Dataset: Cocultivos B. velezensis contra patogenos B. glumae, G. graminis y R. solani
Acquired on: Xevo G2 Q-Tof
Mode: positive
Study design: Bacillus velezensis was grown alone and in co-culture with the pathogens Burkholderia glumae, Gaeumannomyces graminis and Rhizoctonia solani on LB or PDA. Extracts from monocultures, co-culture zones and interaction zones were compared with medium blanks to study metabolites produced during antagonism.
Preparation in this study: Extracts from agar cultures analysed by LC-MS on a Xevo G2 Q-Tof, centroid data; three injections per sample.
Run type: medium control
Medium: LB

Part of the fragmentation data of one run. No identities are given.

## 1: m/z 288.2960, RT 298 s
strong (>30%): 233.1581 249.1871
medium (5-30%): 106.0864 109.1032 165.1322 202.9830 203.1067 217.1272 219.1419 233.2393 233.2750 234.1680 250.1825 270.2856

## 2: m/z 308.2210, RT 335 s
strong (>30%): 209.8774
medium (5-30%): 207.8821 210.8777 227.8871 250.9024
weak (<5%): 105.0688 105.0776 123.0502 171.0802 175.1113 192.8763 211.8784 228.8904 246.8980

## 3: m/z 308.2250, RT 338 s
strong (>30%): 209.8769
medium (5-30%): 210.8797 211.8713 227.8862
weak (<5%): 156.9679 207.8834 228.8980 237.2443 243.7251 251.8933

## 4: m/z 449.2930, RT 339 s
strong (>30%): 449.2918
medium (5-30%): 199.0938 315.1779
weak (<5%): 127.0355 141.0537 158.0957 171.1105 174.1294 186.0852 215.1010 227.2061 319.0919 337.1657 391.6754

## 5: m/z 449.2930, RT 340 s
strong (>30%): 449.2933
medium (5-30%): 127.0354 315.1839 337.1692
weak (<5%): 156.0802 170.1533 174.1319 186.0930 200.1083 278.2535 312.7312 316.1983 331.2210 347.8336

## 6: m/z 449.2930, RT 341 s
strong (>30%): 449.2914
medium (5-30%): 100.1121 132.0847 199.0971 316.1797 331.2195 337.1613
weak (<5%): 111.0399 112.0542 133.0895 216.9381 266.7971 315.1819 348.8259

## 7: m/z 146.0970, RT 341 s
strong (>30%): 62.9324 64.9291
medium (5-30%): 77.0412 88.0328 89.0361 94.0328 102.0465 103.9581 104.0540 105.9565 106.9599 123.0597 126.0481 131.0744

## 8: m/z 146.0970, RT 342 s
strong (>30%): 62.9326 64.9295 103.9557 105.9581
medium (5-30%): 77.0366 91.0525 93.0596 100.0310 118.0674 119.0795 122.0523
weak (<5%): 63.9184 90.0440 102.0482

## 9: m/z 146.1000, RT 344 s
strong (>30%): 62.9315 64.9300 103.9582 105.9539
medium (5-30%): 65.9738 91.0540 102.0923 105.9639 107.0620 119.0789 129.0618 130.0620
weak (<5%): 61.8857 81.0262

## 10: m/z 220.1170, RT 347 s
strong (>30%): 115.0570 128.0648 143.0760
medium (5-30%): 116.0627 129.0695 142.0670 144.0788 202.0800 203.0868 204.0841 205.0923 217.0943 218.0984 220.1144

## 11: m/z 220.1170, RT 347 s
strong (>30%): 115.0567 128.0646 143.0755
medium (5-30%): 92.0524 93.0590 116.0630 129.0681 142.0679 144.0786 202.0812 204.0843 217.0925 218.0988 220.1145

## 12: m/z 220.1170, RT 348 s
strong (>30%): 115.0570 128.0647 143.0758
medium (5-30%): 116.0628 127.0570 129.0680 142.0675 144.0784 202.0811 204.0849 205.0891 217.0914 218.0989 220.1153

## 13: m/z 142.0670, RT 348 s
strong (>30%): 115.0574
medium (5-30%): 62.9295 89.0403 103.9587 116.0627 142.0681
weak (<5%): 104.9662 117.0563 117.0690

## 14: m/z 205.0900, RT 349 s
strong (>30%): 151.0545 176.0665 177.0699 203.0787 205.0883
medium (5-30%): 77.0450 95.0887 138.9706 148.9470 150.0499 152.0604 175.0609 178.0745 179.0792

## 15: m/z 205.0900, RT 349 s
strong (>30%): 176.0659 177.0724 178.0749 203.0790
medium (5-30%): 84.9647 102.0444 125.0948 132.0495 147.9835 151.0593 175.0527 179.8063 201.0719 202.0748

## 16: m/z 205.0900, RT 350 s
strong (>30%): 151.0557 152.0632 176.0640 177.0733 202.0701 203.0835 205.0908
medium (5-30%): 78.9833 120.9458 139.0511 175.0565 178.0740 202.0917 203.0702

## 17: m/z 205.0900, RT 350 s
strong (>30%): 151.0540 176.0639 177.0733 203.0799 205.0877
medium (5-30%): 95.0876 120.0848 150.0543 152.0544 164.0530 178.0749 191.0685 201.0605 202.0849

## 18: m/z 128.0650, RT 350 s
strong (>30%): 102.0495 128.0650
medium (5-30%): 67.0306 76.0356 77.0443 78.0491 99.0181 101.0411 126.0482
weak (<5%): 68.0275 75.0246 86.0166 88.0276 89.0343

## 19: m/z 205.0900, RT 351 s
strong (>30%): 151.0551 176.0652 177.0712 203.0820 205.0919
medium (5-30%): 78.9881 102.0463 146.0701 150.0550 177.0918 178.0761 189.0771 201.0652 202.0634

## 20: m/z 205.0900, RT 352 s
strong (>30%): 176.0676 202.0729 203.0827 205.0907
medium (5-30%): 78.9871 103.0500 120.0499 151.0465 151.0632 153.0655 167.0589 175.0613 177.0712 178.0714

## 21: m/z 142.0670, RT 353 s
strong (>30%): 103.9582 115.0562
medium (5-30%): 62.9311 89.0338 89.0424 116.0613 117.0584
weak (<5%): 89.0102 91.0551 100.0303 117.9131 126.0449 142.0698

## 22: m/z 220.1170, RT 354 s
strong (>30%): 92.0517 115.0569 116.0627 128.0647 143.0758
medium (5-30%): 65.0411 93.0573 129.0686 142.0690 202.0812 204.0841 205.0907 217.0920 218.1010

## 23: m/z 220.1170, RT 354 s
strong (>30%): 115.0567 128.0643 143.0750
medium (5-30%): 116.0630 127.0561 129.0671 142.0674 144.0795 202.0801 203.0825 204.0834 205.0871 217.0922 218.0998

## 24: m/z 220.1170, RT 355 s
strong (>30%): 92.0514 115.0568 128.0645 143.0755
medium (5-30%): 65.0401 93.0590 116.0633 142.0666 144.0793 202.0787 204.0865 205.0901 217.0940 218.0970

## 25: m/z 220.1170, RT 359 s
strong (>30%): 92.0520 115.0576 128.0641 143.0759
medium (5-30%): 65.0407 94.0633 116.0620 140.9622 142.0691 202.0845 204.0846 205.0868 217.0933 218.0901

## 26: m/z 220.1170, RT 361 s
strong (>30%): 115.0558 116.0619 128.0646 143.0760
medium (5-30%): 92.0518 93.0651 99.1273 127.0556 142.0638 144.0851 204.0796 204.0965 205.0896 218.0949

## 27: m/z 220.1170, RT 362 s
strong (>30%): 115.0567 128.0646 143.0741
medium (5-30%): 92.0532 116.0601 122.9485 142.0695 144.0786 202.0775 204.0885 205.0941 217.0861 217.0962 218.0922

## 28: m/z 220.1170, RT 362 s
strong (>30%): 115.0565 128.0650 143.0781
medium (5-30%): 90.0456 92.0535 116.0652 120.9543 122.9542 127.0521 128.1153 129.0643 142.0633 202.0810 204.0856

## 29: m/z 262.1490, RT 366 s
strong (>30%): 246.1160 247.1213 262.1470
medium (5-30%): 146.0634 186.0948 187.1014 188.1059 203.1337 205.0781 232.1008
weak (<5%): 146.0989 202.1270 206.0861 248.1243

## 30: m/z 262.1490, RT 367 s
strong (>30%): 246.1160 247.1223 262.1460
medium (5-30%): 186.0955 187.0997 203.1336 206.0855 232.0990
weak (<5%): 144.0860 172.0753 188.1089 202.1233 205.0743 248.1251

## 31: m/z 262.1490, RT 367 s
strong (>30%): 203.1350 246.1170 247.1232 262.1467
medium (5-30%): 91.0574 144.0826 146.1000 186.0937 187.1045 202.1262 206.0852 232.1000 233.1038 248.1211

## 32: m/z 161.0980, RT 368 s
strong (>30%): 77.0402 103.0586 105.0726 121.0685 127.0520 131.0525 145.0673
medium (5-30%): 79.0563 91.0554 107.0510 115.0534 117.0716 132.0582 146.0713

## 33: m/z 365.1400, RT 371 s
strong (>30%): 105.0333 140.9800 148.9725 207.9636
medium (5-30%): 119.0872 149.9713 155.9664 166.0827 167.0858 176.9691 204.9641 224.0193 224.0318 227.0124

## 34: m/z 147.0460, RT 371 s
strong (>30%): 64.9306 105.9587
medium (5-30%): 64.9245 64.9751 67.0339 68.9937 69.0010 75.0269 77.0386 83.0625 89.0402 102.0841 117.0643 129.0818

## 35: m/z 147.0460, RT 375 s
strong (>30%): 64.9300 105.9570
medium (5-30%): 62.9325 67.0317 104.9614 105.9811
weak (<5%): 91.0535 127.0536

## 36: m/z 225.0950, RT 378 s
strong (>30%): 77.0411 105.0352
medium (5-30%): 68.9996 70.0115 78.0476 106.0397
weak (<5%): 77.0719 100.9617 129.0726 142.9388 147.0438 147.0546 209.1064

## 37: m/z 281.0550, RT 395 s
strong (>30%): 149.0269 150.0287
medium (5-30%): 65.0429 91.0573 93.0351 107.0534 117.0747 121.0303 122.0361 135.1089 151.0347 198.9290 202.0458 236.1115

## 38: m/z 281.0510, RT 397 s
strong (>30%): 134.1019 149.0265 150.0269
medium (5-30%): 79.0567 93.0300 113.0257 121.0309 138.0450 151.0309 165.0704 172.1097 195.0877 198.9370 249.9856

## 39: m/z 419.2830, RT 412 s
strong (>30%): 419.2852
medium (5-30%): 83.0107 91.0585 121.0106 171.0653 186.9578 293.1269 333.1717
weak (<5%): 128.0499 184.9667 206.1131 278.0167 298.3246 374.3209

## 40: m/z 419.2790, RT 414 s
strong (>30%): 91.0562 419.2818
medium (5-30%): 112.0497 184.9495 293.1411 333.1671
weak (<5%): 92.0623 142.0597 151.1380 154.9966 171.0607 202.9568 204.9548 256.0274

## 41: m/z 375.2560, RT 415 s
strong (>30%): 249.1143 375.2579
medium (5-30%): 67.0562 234.8306 236.2340 286.6936 289.1448 304.1603 305.1572 338.8610
weak (<5%): 125.0030 209.0486 288.1832 328.3195

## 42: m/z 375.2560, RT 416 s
strong (>30%): 375.2521
medium (5-30%): 71.0757 84.0445 111.0482 125.0031 149.0250 184.0790 202.0963 244.2046 289.1498 329.1627 359.2968
weak (<5%): 93.0326 333.3407

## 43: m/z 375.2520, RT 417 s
strong (>30%): 375.2521
medium (5-30%): 149.0240 213.8874 249.1162 250.1056 284.1743 289.1436 345.1893
weak (<5%): 125.0039 128.0391 131.0760 234.2268 269.8367 332.1491

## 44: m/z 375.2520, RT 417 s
strong (>30%): 375.2537
medium (5-30%): 125.0013 127.0403 185.0979 249.1112 251.1876
weak (<5%): 86.0961 91.0566 127.0584 174.1371 232.0588 292.3421 313.1834 317.2108

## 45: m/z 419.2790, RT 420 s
strong (>30%): 419.2813
medium (5-30%): 142.0622 171.0649 293.1382 333.0927
weak (<5%): 91.0582 111.0423 112.0538 141.0686 155.0732 172.0661 175.1180 333.1722 342.8177

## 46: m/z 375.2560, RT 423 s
strong (>30%): 375.2527
medium (5-30%): 68.0278 105.0752 109.1073 111.0429 127.0368 127.0490 174.0845 184.0778 249.0984 274.8665 315.2680 332.8259 340.7507

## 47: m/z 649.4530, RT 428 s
strong (>30%): 649.4538
medium (5-30%): 270.2853
weak (<5%): 336.9163 343.6567 403.2840 488.1906 515.1130 606.4287

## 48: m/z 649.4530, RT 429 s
strong (>30%): 649.4532
medium (5-30%): 270.2834
weak (<5%): 102.0966 147.1186 226.2654 281.1703 291.8832 367.4547 487.6765 509.7173 567.2518 596.7192 598.8950 605.4065

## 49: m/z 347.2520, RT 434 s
strong (>30%): 120.0834 132.0836 174.1308
medium (5-30%): 103.0539 118.0688 119.0699 144.0833 145.0940 146.0957 158.0984 159.1081 317.2053 347.2529
weak (<5%): 121.0902

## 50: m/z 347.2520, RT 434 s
strong (>30%): 120.0825 174.1307
medium (5-30%): 118.0657 132.0836 134.0998 144.0836 145.0908 158.1021 159.1040 175.1299 317.2078 331.2188
weak (<5%): 103.0551 117.0557

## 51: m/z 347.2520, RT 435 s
strong (>30%): 174.1302
medium (5-30%): 120.0850 132.0834 144.0838 145.0947 158.0995 159.1062 175.1338 317.2054 347.2471
weak (<5%): 103.0574 118.0699 130.0678 332.2261

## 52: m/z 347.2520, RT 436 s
strong (>30%): 174.1304
medium (5-30%): 120.0839 132.0841 144.0839 145.0897 158.0986 159.1058 175.1351 317.2018 347.2522
weak (<5%): 103.0556 118.0666 146.0954 159.0950

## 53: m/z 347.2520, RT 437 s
strong (>30%): 120.0838 174.1311
medium (5-30%): 117.0592 130.0687 132.0833 144.0844 145.0930 158.0996 175.1334 317.2017
weak (<5%): 95.0809 131.0815 318.1996 332.2206

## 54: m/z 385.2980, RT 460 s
strong (>30%): 385.2958
medium (5-30%): 278.2843
weak (<5%): 86.0962 86.1037 91.0492 91.0578 98.9837 144.0807 178.8895 184.0856 269.8497 270.8509 312.3283 326.9733

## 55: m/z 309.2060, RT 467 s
strong (>30%): 209.8772
medium (5-30%): 135.0453 139.1150 209.9186 210.8752 227.8855
weak (<5%): 118.0794 161.0994 172.9016 193.0920 208.8857 209.9655 211.8772 268.9169

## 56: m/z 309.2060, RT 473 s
strong (>30%): 209.8776
medium (5-30%): 135.0381 161.0969 210.8779 211.8894 227.8803 269.9890
weak (<5%): 83.0560 91.0543 181.1045 198.1302 250.9640 251.8980 252.9491

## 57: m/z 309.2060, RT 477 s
strong (>30%): 209.8768
medium (5-30%): 123.1229 135.0387 192.8723 210.8761 210.8898 211.8778 227.8876 245.8987 250.9003
weak (<5%): 78.9891 83.0895 254.9442 273.2991

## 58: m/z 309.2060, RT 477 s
strong (>30%): 209.8768
medium (5-30%): 77.0376 146.0800 210.8748 210.8880 211.8767 218.1146 223.9445 225.0929 227.8877 229.8756
weak (<5%): 86.0656 127.1139 147.0843

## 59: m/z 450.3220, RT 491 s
strong (>30%): 105.0723 120.9792 126.0934 240.2301 285.0888 319.3109 360.3335 370.2804 408.0912 448.1553
medium (5-30%): 91.0561 103.0532 242.0118 336.8805

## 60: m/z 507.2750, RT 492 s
strong (>30%): 507.2777
medium (5-30%): 252.2707 359.1772 365.3606
weak (<5%): 89.0657 196.2160 208.0655 212.1494 275.1245 315.0121 321.0760 371.3030 425.8177 474.7901

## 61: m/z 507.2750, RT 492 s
strong (>30%): 507.2775
medium (5-30%): 121.1051 190.1182 192.0081 299.0435 345.7758 347.2520
weak (<5%): 89.0652 181.1022 252.3018 273.1032 359.1913 384.0860 388.2867

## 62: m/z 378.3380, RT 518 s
strong (>30%): 184.0761
medium (5-30%): 74.0272 82.8839 85.0317 86.1016 93.0732 101.0424 121.1063 125.0064 193.1451 236.2367 238.2519 276.8894 297.8624

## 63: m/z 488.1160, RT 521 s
strong (>30%): 73.0456 95.0822 119.0875 160.9814 161.1378 172.0475 219.1733 243.0542 253.1994 285.1306 368.8082 377.0645 388.1178 399.3885

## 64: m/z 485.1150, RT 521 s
strong (>30%): 485.1168
weak (<5%): 125.0659 132.0506 209.0345 211.9698 268.2309 303.2067 331.2205 390.7798 393.0192 398.8299 434.3719 443.3002 456.0816

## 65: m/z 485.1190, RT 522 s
strong (>30%): 485.1151
weak (<5%): 209.0300 265.0681 285.0330 296.1174 431.4468 443.3159

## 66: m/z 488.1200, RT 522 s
strong (>30%): 81.0715 99.0853 108.0947 132.0538 165.1370 169.9736 179.1050 189.1270 215.8752 219.1704 245.1322 259.1418 432.9167 450.1631

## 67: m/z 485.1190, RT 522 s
strong (>30%): 485.1164
weak (<5%): 147.0635 161.1294 270.1870 341.0145 455.0052 475.9573

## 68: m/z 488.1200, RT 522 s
strong (>30%): 488.1167
medium (5-30%): 127.0870 175.0468 184.8948 186.1371 199.1452 201.1665 220.1713 231.9566 295.1728 325.2674 348.8263 366.1729 425.3188

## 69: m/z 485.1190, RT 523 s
strong (>30%): 485.1144
weak (<5%): 132.0457 208.0285 209.0288 316.8297 441.2728 444.3178

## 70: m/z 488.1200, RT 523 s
strong (>30%): 488.1143
medium (5-30%): 88.0250 105.9413 115.0968 167.9984 187.1317 203.1522 273.0785 288.1396 309.0573 347.2711 358.2199 366.1047 399.9816

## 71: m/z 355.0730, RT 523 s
strong (>30%): 77.0221 85.0440 97.0493 99.0631 113.0751
medium (5-30%): 61.0118 71.0880 73.0487 81.0754 93.0697 95.0877 97.1038 101.0440 324.9997

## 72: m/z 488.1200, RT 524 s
strong (>30%): 60.9635 89.0624 95.0508 136.0627 159.1210 169.1008 177.1038 183.0418 187.0976 190.0255 201.9772 245.1252 282.3436 371.1844

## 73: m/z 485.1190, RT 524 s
strong (>30%): 485.1140
weak (<5%): 115.0461 174.1318 268.8171 269.0764 300.6727 321.9825 344.2062 356.1556 392.7869 452.3187 477.3169 481.4149

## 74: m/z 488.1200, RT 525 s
strong (>30%): 245.1253 488.1219
medium (5-30%): 67.0570 125.0807 132.0621 146.0694 148.0414 159.0707 189.0999 230.1338 322.3272 341.0042 414.9724 430.3383

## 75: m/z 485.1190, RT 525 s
strong (>30%): 485.1168
weak (<5%): 86.0595 86.0917 91.0562 97.0111 254.1982 281.2077 283.0614 297.3505 298.3192 366.4019 394.1983 440.2910 443.3290

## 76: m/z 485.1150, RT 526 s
strong (>30%): 485.1149
weak (<5%): 132.0837 148.0344 173.0653 219.1758 246.1467 252.9668 284.0561 367.3000 372.2477 385.3600 406.7975 448.3215 450.0462

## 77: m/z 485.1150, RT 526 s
strong (>30%): 485.1158
medium (5-30%): 273.7336
weak (<5%): 93.0695 101.0668 103.0449 150.0905 184.9906 208.0470 211.0314 214.1593 259.2186 293.8129 368.3144 430.2929

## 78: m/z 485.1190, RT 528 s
strong (>30%): 485.1118
medium (5-30%): 150.0587 199.0815 209.0368 209.0723 211.1297 224.1434 234.1618 310.1243 336.0189 358.0465 359.8253 407.2668 454.3090

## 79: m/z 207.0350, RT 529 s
strong (>30%): 78.9884
medium (5-30%): 62.9930 72.0479 95.0902 98.9600 102.0361 126.9630 128.0580 138.9633 147.0711 150.0268
weak (<5%): 117.0270 124.0837 151.0365

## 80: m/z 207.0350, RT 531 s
strong (>30%): 78.9878
medium (5-30%): 60.9747 62.9908 80.9810 81.0711 84.9641 102.0373 108.0697 109.0429 120.0527 124.0837 124.9728 146.0672 150.0731

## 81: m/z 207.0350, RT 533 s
strong (>30%): 78.9871
medium (5-30%): 72.0481 78.0041 79.9954 102.0428 117.0764 118.0312 120.0530 121.0501 133.0681 146.0609 173.0760
weak (<5%): 60.9833 79.0554

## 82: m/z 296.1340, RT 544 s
strong (>30%): 141.0717 225.0570 252.0717 281.1090
medium (5-30%): 102.0933 116.0492 168.0472 173.0638 197.0561 206.0668 224.0799 250.1012 266.0833 292.1642

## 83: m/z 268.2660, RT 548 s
strong (>30%): 86.0999 268.2696
medium (5-30%): 71.0902 84.0822 123.1215 156.1395 170.1630
weak (<5%): 87.1046 91.0523 95.0877 142.1222 156.0853 178.9727 196.0578

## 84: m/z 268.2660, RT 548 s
strong (>30%): 86.0988 268.2672
medium (5-30%): 156.1420
weak (<5%): 87.0956 112.0748 127.1021 138.9593 140.1117 142.1220 155.0886 169.0926 248.0723

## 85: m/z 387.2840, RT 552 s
strong (>30%): 198.1306 199.1382 214.1624 357.2341 371.2505 387.2828
medium (5-30%): 184.1153 200.1373 329.2010 341.2112 342.2123 356.2358 358.2397 372.2577

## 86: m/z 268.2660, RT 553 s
strong (>30%): 86.0993 268.2676
medium (5-30%): 84.0787 87.1036 140.1068
weak (<5%): 57.0736 67.0588 97.0764 107.0763 112.0740 136.0646 142.1205 156.1380 174.1204

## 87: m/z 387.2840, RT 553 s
strong (>30%): 199.1380 214.1633 357.2378 371.2537 387.2846
medium (5-30%): 184.1151 198.1313 200.1417 329.2054 341.2077 342.2113 343.2149 358.2383 372.2554

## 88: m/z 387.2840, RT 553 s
strong (>30%): 198.1306 199.1387 214.1623 357.2369 358.2416 371.2525 387.2854
medium (5-30%): 184.1128 200.1417 215.1663 329.2086 342.2084 356.2254 372.2559

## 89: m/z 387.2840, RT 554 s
strong (>30%): 198.1310 199.1381 214.1618 357.2361 371.2559 387.2865
medium (5-30%): 184.1142 215.1671 329.2021 341.2054 342.2144 356.2332 358.2361 372.2581

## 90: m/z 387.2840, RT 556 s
strong (>30%): 199.1379 214.1618 357.2373 371.2508 387.2830
medium (5-30%): 184.1192 198.1297 200.1416 341.2079 342.2130 343.2192 356.2247 358.2415 372.2638

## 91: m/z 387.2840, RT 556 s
strong (>30%): 199.1384 342.2122 357.2382
medium (5-30%): 124.9986 198.1320 200.1420 214.1616 302.1918 317.2169 356.2351 358.2455 371.2556 372.2644 387.2870
